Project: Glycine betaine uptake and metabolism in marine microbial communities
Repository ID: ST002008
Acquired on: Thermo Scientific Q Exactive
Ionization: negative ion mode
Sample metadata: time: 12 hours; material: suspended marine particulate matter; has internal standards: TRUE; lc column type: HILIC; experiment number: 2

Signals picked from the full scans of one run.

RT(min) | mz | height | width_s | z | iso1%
20.79 | 202.0732 | 3.7e5 | 7 | - | -
20.79 | 140.0456 | 2.5e5 | 5 | - | -
20.79 | 183.0669 | 1.7e5 | 18 | - | -
20.79 | 112.0393 | 1.6e5 | 11 | - | -
20.79 | 133.0591 | 1.5e5 | 24 | - | -
20.79 | 225.0892 | 1.4e5 | 26 | - | -
20.79 | 60.9737 | 1.3e5 | 10 | - | -
20.79 | 162.0779 | 1.2e5 | 5 | - | -
20.79 | 84.0273 | 1.0e5 | 5 | - | -
20.79 | 207.0883 | 8.7e4 | 8 | - | -
20.81 | 61.0053 | 2.1e5 | 23 | - | -
20.81 | 61.0090 | 1.3e5 | 22 | - | -
20.81 | 318.8927 | 1.2e5 | 13 | - | -
20.84 | 114.9351 | 1.3e5 | 16 | - | -
20.84 | 256.8905 | 9.9e4 | 11 | - | -
20.86 | 203.0935 | 1.1e5 | 6 | - | -
20.87 | 60.9566 | 2.9e5 | 27 | - | -
20.87 | 306.8850 | 8.8e4 | 7 | - | -
20.89 | 210.0784 | 2.0e5 | 15 | - | -
20.89 | 294.9055 | 6.8e4 | 9 | - | -
20.90 | 96.9686 | 1.1e5 | 9 | - | -
20.90 | 112.9845 | 9.2e4 | 9 | - | -
20.95 | 217.0728 | 1.0e5 | 8 | - | -
20.97 | 61.0269 | 2.4e5 | 14 | - | -
20.97 | 203.9285 | 1.1e5 | 9 | - | -
20.97 | 141.0006 | 9.7e4 | 5 | - | -
20.98 | 190.9744 | 1.1e5 | 19 | - | -
20.98 | 129.0296 | 7.5e4 | 4 | - | -
21.00 | 61.0106 | 1.8e5 | 5 | - | -
21.00 | 107.0371 | 1.3e5 | 12 | - | -
21.03 | 156.9423 | 3.0e5 | 135 | - | -
21.06 | 60.8696 | 8.1e5 | 8 | - | -
21.06 | 222.9147 | 2.2e5 | 42 | - | -
21.08 | 61.1144 | 7.9e5 | 14 | - | -
21.08 | 180.9574 | 4.1e5 | 66 | - | -
21.08 | 60.9800 | 2.2e5 | 9 | - | -
21.08 | 96.9685 | 1.6e5 | 9 | - | -
21.09 | 159.0669 | 8.3e5 | 10 | - | -
21.09 | 157.0512 | 8.2e5 | 33 | - | -
21.09 | 149.0460 | 7.7e5 | 7 | - | -
21.09 | 171.0669 | 7.6e5 | 28 | - | -
21.09 | 111.0188 | 7.4e5 | 4 | - | -
21.09 | 162.0665 | 7.4e5 | 4 | - | -
21.09 | 121.0397 | 7.4e5 | 8 | - | -
21.09 | 76.9868 | 6.9e5 | 6 | - | -
21.09 | 69.0082 | 6.8e5 | 6 | - | -
21.09 | 161.0461 | 6.7e5 | 8 | - | -
21.09 | 189.0776 | 6.6e5 | 9 | - | -
21.09 | 90.0086 | 6.6e5 | 15 | - | -
21.09 | 113.0345 | 6.5e5 | 5 | - | -
21.09 | 93.0082 | 6.4e5 | 6 | - | -
21.09 | 138.0663 | 6.3e5 | 5 | - | -
21.09 | 152.0457 | 6.0e5 | 6 | - | -
21.09 | 94.0035 | 5.8e5 | 6 | - | -
21.09 | 164.0457 | 5.7e5 | 5 | - | -
21.09 | 76.0028 | 5.6e5 | 6 | - | -
21.09 | 166.0614 | 5.6e5 | 4 | - | -
21.09 | 140.0455 | 5.5e5 | 5 | - | -
21.09 | 137.0347 | 5.3e5 | 7 | - | -
21.09 | 96.0079 | 5.2e5 | 5 | - | -
21.09 | 67.0290 | 5.2e5 | 6 | - | -
21.09 | 84.0192 | 4.9e5 | 7 | - | -
21.09 | 138.0299 | 4.5e5 | 7 | - | -
21.09 | 123.0189 | 4.2e5 | 6 | - | -
21.09 | 202.0731 | 4.2e5 | 13 | - | -
21.09 | 139.0503 | 4.2e5 | 5 | - | -
21.09 | 127.0503 | 4.1e5 | 6 | - | -
21.09 | 116.0243 | 4.0e5 | 6 | - | -
21.09 | 173.0826 | 3.9e5 | 7 | - | -
21.09 | 154.0613 | 3.7e5 | 5 | - | -
21.09 | 144.0558 | 3.6e5 | 14 | - | -
21.09 | 178.0616 | 3.5e5 | 5 | - | -
21.09 | 98.0348 | 3.4e5 | 6 | - | -
21.09 | 108.0555 | 3.2e5 | 7 | - | -
21.09 | 61.0358 | 3.1e5 | 14 | - | -
21.09 | 104.0243 | 3.1e5 | 7 | - | -
21.09 | 120.0193 | 3.1e5 | 5 | - | -
21.09 | 146.0715 | 3.1e5 | 9 | - | -
21.09 | 193.0726 | 2.9e5 | 8 | - | -
21.09 | 134.0714 | 2.9e5 | 18 | - | -
21.09 | 135.0303 | 2.8e5 | 22 | - | -
21.09 | 151.0618 | 2.8e5 | 10 | - | -
21.09 | 188.0571 | 2.5e5 | 7 | - | -
21.09 | 132.0193 | 2.4e5 | 7 | - | -
21.09 | 205.0728 | 2.4e5 | 13 | - | -
21.09 | 160.0621 | 2.4e5 | 9 | - | -
21.09 | 159.0304 | 2.3e5 | 9 | - | -
21.09 | 96.0556 | 2.2e5 | 9 | - | -
21.09 | 117.0187 | 2.1e5 | 22 | - | -
21.09 | 185.0826 | 2.1e5 | 25 | - | -
21.09 | 72.9919 | 2.1e5 | 20 | - | -
21.09 | 200.0573 | 2.0e5 | 11 | - | -
21.09 | 165.0775 | 2.0e5 | 25 | - | -
21.09 | 147.0304 | 2.0e5 | 11 | - | -
21.09 | 73.0157 | 2.0e5 | 8 | - | -
21.09 | 176.0460 | 2.0e5 | 15 | - | -
21.09 | 164.0823 | 2.0e5 | 13 | - | -
21.09 | 204.0889 | 2.0e5 | 8 | - | -
21.09 | 110.0236 | 1.9e5 | 11 | - | -
21.09 | 79.0290 | 1.9e5 | 8 | - | -
21.09 | 151.0504 | 1.8e5 | 7 | - | -
21.09 | 88.0028 | 1.8e5 | 6 | - | -
21.09 | 191.0933 | 1.8e5 | 19 | - | -
21.09 | 161.0825 | 1.6e5 | 15 | - | -
21.09 | 174.0666 | 1.6e5 | 16 | - | -
21.09 | 203.0935 | 1.6e5 | 16 | - | -
21.09 | 176.0571 | 1.5e5 | 11 | - | -
21.09 | 230.1045 | 1.4e5 | 15 | - | -
21.09 | 213.0887 | 1.4e5 | 9 | - | -
21.09 | 200.0935 | 1.3e5 | 9 | - | -
21.09 | 196.0623 | 1.2e5 | 11 | - | -
21.09 | 203.0570 | 9.6e4 | 9 | - | -
21.11 | 265.9104 | 2.7e5 | 17 | - | -
21.13 | 172.0622 | 3.3e5 | 9 | - | -
21.13 | 214.0807 | 1.8e5 | 14 | - | -
21.13 | 101.0345 | 1.6e5 | 38 | - | -
21.13 | 112.9981 | 1.4e5 | 14 | - | -
21.13 | 289.8975 | 1.4e5 | 8 | - | -
21.13 | 162.9593 | 1.2e5 | 15 | - | -
21.13 | 141.0006 | 1.0e5 | 14 | - | -
21.14 | 119.0240 | 3.5e5 | 11 | - | -
21.14 | 89.0133 | 2.0e5 | 15 | - | -
21.14 | 158.0464 | 1.9e5 | 12 | - | -
21.14 | 156.0559 | 1.7e5 | 12 | - | -
21.14 | 119.0603 | 1.3e5 | 5 | - | -
21.14 | 177.0412 | 1.3e5 | 16 | - | -
21.16 | 60.8696 | 6.4e5 | 5 | - | -
21.16 | 61.0266 | 2.5e5 | 9 | - | -
21.16 | 180.0771 | 1.4e5 | 8 | - | -
21.16 | 348.8697 | 1.0e5 | 16 | - | -
21.17 | 213.0729 | 1.5e5 | 9 | - | -
21.19 | 203.9285 | 1.8e5 | 12 | - | -
21.19 | 157.0116 | 9.1e4 | 5 | - | -
21.20 | 253.9027 | 2.3e5 | 28 | - | -
21.20 | 133.9841 | 1.5e5 | 13 | - | -
21.22 | 165.0186 | 1.3e5 | 37 | - | -
21.22 | 122.0237 | 8.7e4 | 7 | - | -
21.24 | 61.0268 | 2.7e5 | 9 | - | -
21.25 | 107.0371 | 1.2e5 | 9 | - | -
21.25 | 247.9122 | 1.1e5 | 8 | - | -
21.27 | 193.0726 | 1.6e5 | 7 | - | -
21.27 | 73.0157 | 1.4e5 | 9 | - | -
21.28 | 90.0086 | 4.8e5 | 8 | - | -
21.28 | 135.0666 | 1.1e5 | 12 | - | -
21.28 | 243.0999 | 1.0e5 | 9 | - | -
21.31 | 60.8696 | 6.8e5 | 9 | - | -
21.31 | 69.0082 | 5.9e5 | 4 | - | -
21.31 | 94.9919 | 2.8e5 | 104 | - | -
21.31 | 97.0032 | 2.3e5 | 4 | - | -
21.31 | 115.0138 | 2.2e5 | 19 | - | -
21.31 | 147.0303 | 1.6e5 | 7 | - | -
21.31 | 119.0604 | 1.4e5 | 12 | - | -
21.31 | 92.0324 | 1.2e5 | 5 | - | -
21.31 | 158.0464 | 9.8e4 | 9 | - | -
21.33 | 61.0027 | 4.4e5 | 10 | - | -
21.33 | 61.0268 | 2.8e5 | 13 | - | -
21.35 | 122.9665 | 1.5e5 | 9 | - | -
21.35 | 60.9735 | 1.4e5 | 14 | - | -
21.36 | 75.9934 | 2.9e5 | 41 | - | -
21.36 | 60.9790 | 2.4e5 | 25 | - | -
21.36 | 346.8778 | 1.4e5 | 12 | - | -
21.36 | 225.0892 | 1.3e5 | 10 | - | -
21.36 | 203.0571 | 1.2e5 | 9 | - | -
21.38 | 285.9066 | 1.2e5 | 8 | - | -
21.39 | 289.8972 | 1.2e5 | 11 | - | -
21.41 | 96.9686 | 2.0e5 | 10 | - | -
21.41 | 112.9845 | 1.2e5 | 7 | - | -
21.41 | 134.9809 | 6.8e4 | 9 | - | -
21.43 | 61.0167 | 7.1e5 | 9 | - | -
21.43 | 121.0284 | 2.5e5 | 10 | - | -
21.43 | 228.0212 | 1.9e5 | 10 | - | -
21.43 | 102.0549 | 1.5e5 | 7 | - | -
21.43 | 165.0407 | 8.4e4 | 10 | - | -
21.44 | 61.0274 | 2.4e5 | 5 | - | -
21.46 | 61.0174 | 4.6e5 | 5 | - | -
21.46 | 61.0032 | 4.2e5 | 10 | - | -
21.46 | 61.0042 | 3.3e5 | 6 | - | -
21.46 | 63.9995 | 1.4e5 | 15 | - | -
21.47 | 100.9845 | 3.9e5 | 58 | - | -
21.47 | 272.9247 | 1.1e5 | 5 | - | -
21.49 | 60.8697 | 7.0e5 | 6 | - | -
21.49 | 60.9566 | 3.3e5 | 12 | - | -
21.49 | 256.9111 | 2.2e5 | 49 | - | -
21.49 | 162.9593 | 1.5e5 | 17 | - | -
21.55 | 89.0133 | 5.1e5 | 5 | - | -
